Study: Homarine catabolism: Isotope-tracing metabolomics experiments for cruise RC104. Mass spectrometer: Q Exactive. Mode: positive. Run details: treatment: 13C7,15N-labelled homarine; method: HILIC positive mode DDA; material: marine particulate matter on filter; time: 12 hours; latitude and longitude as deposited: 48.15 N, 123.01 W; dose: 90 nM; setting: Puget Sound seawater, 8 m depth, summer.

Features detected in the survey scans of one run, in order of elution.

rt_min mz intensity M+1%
11.19 260.9527 1.0e4 -
11.21 153.0900 3.3e4 -
11.21 286.9764 2.3e4 -
11.21 117.1137 2.3e4 -
11.21 115.0589 2.2e4 -
11.21 139.9723 1.3e4 -
11.21 133.0632 9.3e3 -
11.23 175.0713 3.0e4 -
11.23 220.1178 2.1e4 -
11.23 257.1527 1.9e4 -
11.23 103.0869 9.5e3 -
11.23 145.9342 8.2e3 -
11.26 180.0730 1.9e4 -
11.26 168.0253 1.7e4 -
11.26 209.0519 1.6e4 -
11.26 105.0743 1.6e4 -
11.26 647.8832 1.4e4 -
11.26 368.9575 9.1e3 -
11.26 115.0949 8.0e3 -
11.26 230.0176 7.3e3 -
11.28 73.0767 3.7e4 -
11.28 523.8952 1.5e4 -
11.28 223.0207 1.4e4 -
11.28 219.1338 1.2e4 -
11.28 130.1339 1.1e4 -
11.28 244.2018 9.0e3 -
11.28 415.9812 8.6e3 -
11.28 194.0561 6.9e3 -
11.30 207.0726 3.5e4 -
11.30 151.0352 3.3e4 -
11.30 383.3992 3.2e4 -
11.30 138.0274 2.9e4 -
11.30 95.0495 2.6e4 -
11.30 146.0811 1.4e4 -
11.30 315.9985 1.2e4 -
11.30 123.3940 1.2e4 -
11.30 261.1432 1.1e4 -
11.30 246.1102 1.0e4 -
11.30 184.1444 1.0e4 -
11.30 128.1183 9.5e3 -
11.30 179.1622 7.9e3 -
11.30 184.1808 7.6e3 -
11.30 303.9587 7.5e3 -
11.30 243.2066 6.7e3 -
11.33 194.0774 3.0e4 -
11.33 211.0435 1.4e4 -
11.33 142.0478 1.3e4 -
11.33 275.0907 9.8e3 -
11.33 184.0749 7.8e3 -
11.33 498.9149 7.1e3 -
11.33 558.9176 6.6e3 -
11.35 201.0389 3.8e4 -
11.35 140.0667 2.7e4 -
11.35 179.0538 2.2e4 -
11.35 183.1603 2.2e4 -
11.35 184.0454 1.8e4 -
11.35 269.1050 1.3e4 -
11.35 91.0541 1.1e4 -
11.35 240.9855 8.1e3 -
11.35 110.0603 7.6e3 -
11.37 230.0443 3.7e4 -
11.37 223.0501 1.0e4 -
11.37 160.0124 1.0e4 -
11.37 355.3678 9.5e3 -
11.37 286.2123 8.7e3 -
11.37 270.1480 8.2e3 -
11.37 154.0049 7.2e3 -
11.37 225.9840 6.7e3 -
11.39 321.1057 2.2e4 -
11.39 234.0694 1.8e4 -
11.39 210.0510 1.6e4 -
11.39 303.1183 1.0e4 -
11.39 185.0770 1.0e4 -
11.39 94.0530 9.9e3 -
11.39 128.0178 9.7e3 -
11.39 235.1038 9.1e3 -
11.39 183.0784 9.0e3 -
11.39 192.0616 7.8e3 -
11.42 167.0613 1.3e4 -
11.42 285.1440 1.1e4 -
11.42 128.9536 7.9e3 -
11.44 84.0579 2.1e4 -
11.44 133.0738 2.0e4 -
11.44 73.0654 1.6e4 -
11.44 133.0633 1.4e4 -
11.44 162.9844 1.3e4 -
11.44 71.0691 1.3e4 -
11.44 123.0654 1.2e4 -
11.44 88.1126 9.0e3 -
11.44 97.0012 8.2e3 -
11.44 75.0941 7.6e3 -
11.46 142.0479 1.6e4 -
11.46 175.1229 1.3e4 -
11.46 252.0678 1.3e4 -
11.46 282.1181 1.2e4 -
11.46 230.0956 1.2e4 -
11.46 91.0545 1.1e4 -
11.46 93.0654 9.7e3 -
11.46 137.0559 9.6e3 -
11.46 98.9846 9.5e3 -
11.46 141.1134 9.3e3 -
11.46 128.0707 8.4e3 -
11.46 154.1338 7.6e3 -
11.49 284.1966 3.5e4 -
11.49 202.1072 2.8e4 -
11.49 144.0517 1.9e4 -
11.49 106.0378 1.5e4 -
11.49 394.0064 1.3e4 -
11.49 503.9107 1.0e4 -
11.49 186.1851 9.7e3 -
11.49 186.0359 7.1e3 -
11.51 226.0212 3.6e4 -
11.51 259.0079 3.6e4 -
11.51 278.9947 1.8e4 -
11.51 261.0055 1.6e4 -
11.51 113.0712 1.3e4 -
11.51 280.9986 1.1e4 -
11.51 112.0997 1.1e4 -
11.51 160.0734 1.1e4 -
11.51 182.0278 8.4e3 -
11.51 302.9977 8.1e3 -
11.51 199.1692 7.3e3 -
11.51 153.0505 6.6e3 -
11.53 110.0273 1.2e4 -
11.53 109.0763 7.7e3 -
11.55 94.5441 3.1e4 -
11.55 123.0150 1.1e4 -
11.55 195.0685 9.0e3 -
11.55 164.0278 7.9e3 -
11.58 204.1229 3.7e4 -
11.58 145.1334 3.7e4 -
11.58 352.9799 2.0e4 -
11.58 308.9900 1.2e4 -
11.58 131.0815 1.0e4 -
11.58 243.0163 8.7e3 -
11.58 234.1851 7.8e3 -
11.60 185.0259 2.1e4 -
11.60 102.0553 1.4e4 -
11.60 198.0116 1.3e4 -
11.60 346.9875 1.2e4 -
11.60 85.0483 8.5e3 -
11.60 141.0220 8.0e3 -
11.63 173.0920 2.3e4 -
11.63 142.0478 1.6e4 -
11.63 275.0709 1.5e4 -
11.63 416.9777 1.4e4 -
11.63 343.2952 1.1e4 -
11.63 139.9878 1.1e4 -
11.63 260.0085 1.0e4 -
11.63 313.1431 9.4e3 -
11.63 142.0072 8.1e3 -
11.63 470.9381 7.0e3 -
11.63 165.0302 6.9e3 -
11.65 171.0763 2.4e4 -
11.65 542.9397 1.9e4 -
11.65 131.0469 1.8e4 -
11.65 215.0889 1.7e4 -
11.65 359.1382 1.4e4 -
11.65 150.0864 1.3e4 -
11.65 151.0898 1.1e4 -
11.65 97.0845 1.0e4 -
11.65 261.1429 9.2e3 -
11.65 145.9854 8.7e3 -
11.65 269.9737 8.7e3 -
11.65 88.0583 8.3e3 -
11.65 243.2064 7.3e3 -
11.67 135.0666 3.4e4 -
11.67 101.0713 3.3e4 -
11.67 95.0474 3.0e4 -
11.67 123.1123 1.2e4 -
11.67 454.9601 1.0e4 -
11.67 303.9588 9.6e3 -
11.67 152.0868 9.0e3 -
11.67 350.0165 7.0e3 -
11.69 136.0636 2.8e4 -
11.69 166.0734 1.6e4 -
11.69 502.9142 1.2e4 -
11.69 517.8908 1.1e4 -
11.69 315.0033 1.1e4 -
11.69 164.6117 1.0e4 -
11.69 409.9839 1.0e4 -
11.69 134.0964 9.1e3 -
11.69 140.0817 8.8e3 -
11.69 208.1695 8.4e3 -
11.69 500.9472 8.0e3 -
11.69 663.8602 7.6e3 -
11.69 241.0223 7.2e3 -
11.71 95.0494 3.4e4 -
11.71 210.0722 2.5e4 -
11.71 256.2632 1.3e4 -
11.71 158.1540 1.2e4 -
11.71 418.9513 1.1e4 -
11.71 107.0607 9.3e3 -
11.71 151.0836 8.9e3 -
11.71 134.0632 7.6e3 -
11.74 501.9132 2.0e4 -
11.74 438.9974 2.0e4 -
11.74 122.6881 1.7e4 -
11.74 544.9376 1.3e4 -
11.74 497.9179 1.1e4 -
11.74 240.1422 9.7e3 -
11.74 142.1226 7.6e3 -
11.74 324.2165 7.6e3 -
11.74 98.9845 7.5e3 -
11.74 375.1159 7.2e3 -
11.76 439.9936 2.1e4 -
11.76 146.0809 8.4e3 -
11.76 87.0558 8.1e3 -
11.76 304.2478 7.8e3 -
11.76 226.0239 7.2e3 -
11.78 95.0495 3.1e4 -
11.78 159.0076 8.9e3 -
11.78 329.9639 8.7e3 -
11.78 95.0859 7.6e3 -
11.80 154.9477 1.4e4 -
11.80 111.0555 1.0e4 -
11.80 187.1262 9.5e3 -
11.80 225.9839 8.7e3 -
11.80 222.9523 8.0e3 -
11.83 146.0923 3.8e4 -
11.83 649.8814 1.2e4 -
11.83 99.5315 1.1e4 -
11.83 280.0018 9.9e3 -
11.83 170.0268 7.1e3 -
11.85 132.1019 3.3e4 -
11.85 279.0010 1.7e4 -
11.85 123.0155 9.5e3 -
11.85 198.0116 9.0e3 -
11.85 65.0267 8.8e3 -
11.85 181.9942 8.5e3 -
11.85 212.9382 7.0e3 -
11.88 142.0018 1.6e4 -
11.88 648.8841 1.1e4 -
11.88 101.0349 9.8e3 -
11.88 179.0735 8.6e3 -
11.88 123.0552 8.4e3 -
11.88 240.9854 8.2e3 -
11.88 77.0392 8.0e3 -
11.90 88.0398 1.9e4 -
11.90 183.0781 9.1e3 -
11.90 94.0527 7.6e3 -
11.90 309.9536 7.4e3 -
11.90 109.1014 7.1e3 -
11.92 266.1231 1.9e4 -
11.92 374.9618 9.3e3 -
11.92 236.9530 9.0e3 -
11.92 196.0566 8.3e3 -
11.92 324.9676 6.8e3 -
11.92 304.9366 6.7e3 -
11.95 238.9878 2.6e4 -
11.95 524.8963 8.6e3 -
11.95 199.1692 8.0e3 -
11.95 669.8648 7.4e3 -
11.97 273.2532 1.3e4 -
11.97 390.9393 1.1e4 -
11.97 179.0636 7.6e3 -
11.97 329.9639 7.0e3 -
11.99 398.9671 2.0e4 -
11.99 160.0124 1.3e4 -
11.99 229.9497 8.5e3 -
11.99 193.1334 7.4e3 -
12.01 360.1497 3.2e4 -
12.01 95.0495 3.1e4 -
12.01 95.5459 2.4e4 -
12.01 159.0303 1.1e4 -
12.01 663.8606 7.5e3 -
12.01 525.8927 7.1e3 -
12.01 642.8870 7.0e3 -
12.04 319.1139 1.4e4 -
12.04 164.6118 1.0e4 -
12.04 159.0166 1.0e4 -
12.04 142.1226 9.7e3 -
12.04 197.1284 8.6e3 -
12.04 62.9824 8.2e3 -
12.04 241.9986 7.2e3 -
12.04 128.9535 7.1e3 -
12.06 136.0618 1.8e4 -
12.06 137.9802 1.5e4 -
12.06 348.0699 1.3e4 -
12.06 498.9144 1.0e4 -
12.06 543.9410 9.8e3 -
12.06 220.9193 9.3e3 -
12.06 500.9476 9.1e3 -
12.06 95.0859 8.1e3 -
12.06 166.0860 8.0e3 -
12.06 118.1228 7.1e3 -
12.08 142.0479 1.5e4 -
12.08 87.0445 1.1e4 -
12.08 184.0749 9.2e3 -
12.08 98.9845 8.3e3 -
12.11 453.9737 1.5e4 -
12.11 123.0552 1.1e4 -
12.11 212.0738 1.0e4 -
12.11 198.0114 9.7e3 -
12.13 190.0709 9.8e3 -
12.13 175.1228 8.4e3 -
12.13 74.0328 8.2e3 -
12.13 308.1158 7.0e3 -
12.16 97.0845 8.0e3 -
12.16 122.9131 7.1e3 -
12.18 229.0668 1.7e4 -
12.18 123.3942 1.4e4 -
12.18 87.0550 1.4e4 -
12.18 343.2951 1.1e4 -
12.18 94.0524 9.8e3 -
12.18 206.0773 8.7e3 -
12.20 95.0495 2.8e4 -
12.20 357.0261 2.4e4 -
12.20 106.0687 2.2e4 -
12.20 134.0632 1.9e4 -
12.20 213.0538 1.5e4 -
12.20 174.0760 1.3e4 -
12.20 103.0869 1.2e4 -
12.20 212.0533 1.2e4 -
12.20 106.0379 1.2e4 -
12.20 304.2479 1.0e4 -
12.20 327.0370 9.9e3 -
12.20 233.0475 9.5e3 -
12.22 123.0315 3.3e4 -
12.22 107.0657 2.8e4 -
12.22 292.0625 2.7e4 -
12.22 134.0570 2.0e4 -
12.22 87.0486 2.0e4 -
12.22 253.0797 1.6e4 -
12.22 133.0972 1.3e4 -
12.22 103.0523 1.3e4 -
12.22 352.2590 1.2e4 -
12.22 290.2685 8.3e3 -
12.22 210.0582 6.6e3 -
12.24 76.0399 3.7e4 -
12.24 135.0603 2.4e4 -
12.24 217.0701 2.2e4 -
12.24 308.0400 2.1e4 -
12.24 88.0520 2.0e4 -
12.24 171.0763 1.9e4 -
12.24 164.0534 1.7e4 -
12.24 132.0655 1.6e4 -
12.24 336.0522 1.3e4 -
12.24 159.0166 1.0e4 -
12.24 317.0826 9.9e3 -
12.24 188.0667 9.2e3 -
12.26 233.0381 3.2e4 -
12.26 180.0616 2.4e4 -
12.26 258.0966 2.2e4 -
12.26 216.0729 1.8e4 -
12.26 294.0599 1.1e4 -
12.26 350.0531 8.6e3 -
12.29 85.0419 3.5e4 -
12.29 227.0337 3.3e4 -
12.29 117.0660 1.9e4 -
12.29 254.0802 1.3e4 -
12.29 103.0586 1.1e4 -
12.29 132.0565 1.0e4 -
12.29 253.0832 9.7e3 -
12.29 165.1465 9.0e3 -
12.29 298.0764 8.3e3 -
12.31 268.0601 1.4e4 -
12.31 130.1339 8.3e3 -
12.31 219.0473 8.1e3 -
12.31 82.0657 8.0e3 -
12.31 375.1157 7.2e3 -
12.33 291.0284 2.0e4 -
12.33 168.0782 1.6e4 -
12.33 257.0994 1.5e4 -
12.33 82.0531 8.7e3 -
12.33 145.9853 7.5e3 -
12.33 192.1746 7.1e3 -
12.33 128.0707 6.8e3 -
12.33 226.0240 6.7e3 -
12.33 297.0793 6.6e3 -
12.36 86.0453 8.7e3 -
12.38 215.0886 2.0e4 -
12.38 134.0964 7.4e3 -
12.40 164.0805 1.9e4 -
12.40 101.0281 9.1e3 -
12.40 212.0596 8.8e3 -
12.40 296.0454 7.8e3 -
12.42 336.0954 2.8e4 -
12.42 382.0647 1.1e4 -
12.42 261.1078 1.1e4 -
12.42 178.1225 1.1e4 -
12.42 98.0604 1.0e4 -
12.42 256.2632 9.9e3 -
12.42 222.0571 8.2e3 -
12.42 104.0372 7.9e3 -
12.45 95.0859 9.9e3 -
12.47 159.0764 3.1e4 -
12.47 144.0654 2.0e4 -
12.47 159.0162 9.1e3 -
12.47 113.0711 8.7e3 -
12.47 208.1694 7.1e3 -
12.47 329.9638 7.1e3 -
12.49 168.0502 1.2e4 -
12.49 167.0126 8.6e3 -
12.49 183.0347 8.5e3 -
12.52 522.2024 1.8e4 -
12.52 77.0391 8.6e3 -
12.52 153.0901 8.5e3 -
12.52 499.9509 8.4e3 -
12.54 502.9143 1.1e4 -
